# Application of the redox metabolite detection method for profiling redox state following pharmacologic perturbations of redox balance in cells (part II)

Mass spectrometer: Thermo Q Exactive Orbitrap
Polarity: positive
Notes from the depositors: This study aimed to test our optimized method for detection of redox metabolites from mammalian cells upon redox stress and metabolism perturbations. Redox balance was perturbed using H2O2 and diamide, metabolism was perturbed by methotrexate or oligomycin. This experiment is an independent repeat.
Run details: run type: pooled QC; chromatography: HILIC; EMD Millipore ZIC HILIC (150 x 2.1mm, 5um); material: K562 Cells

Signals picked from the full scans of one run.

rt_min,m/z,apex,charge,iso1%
9.05,152.032,1.6e6,-,-
9.05,229.118,1.2e6,1,10
9.05,185.032,1.2e6,-,-
9.05,144.982,5.1e5,-,-
9.05,380.146,2.5e5,-,-
9.05,365.086,1.8e5,-,-
9.09,355.068,1.6e6,1,12
9.09,332.561,9.8e5,2,27
9.09,146.092,8.1e5,1,19
9.09,191.040,7.1e5,-,-
9.09,315.127,7.0e5,-,-
9.09,686.098,4.4e5,1,20
9.09,358.164,2.6e5,-,-
9.09,331.092,1.7e5,-,-
9.12,664.116,3.3e6,1,26
9.12,123.055,6.3e5,-,-
9.12,316.054,2.5e5,-,-
9.12,174.040,2.2e5,-,-
9.12,502.065,2.0e5,-,-
9.12,147.029,1.7e5,-,-
9.16,147.069,7.0e5,-,-
9.16,110.027,6.0e5,-,-
9.16,130.044,5.2e5,-,-
9.16,130.055,5.0e5,-,-
9.16,169.986,4.8e5,-,-
9.19,147.076,1.0e8,1,6
9.19,130.050,8.3e7,1,5
9.19,84.044,3.8e6,-,-
9.19,101.071,9.6e5,-,-
9.19,148.073,8.2e5,-,-
9.19,171.076,3.7e5,-,-
9.19,131.047,3.1e5,-,-
9.19,102.055,2.5e5,-,-
9.23,126.022,1.4e7,1,2
9.23,177.039,6.0e6,1,6
9.23,141.018,1.5e6,1,7
9.23,251.036,8.4e5,-,-
9.23,129.018,8.1e5,-,-
9.23,194.066,6.7e5,-,-
9.23,95.013,3.2e5,-,-
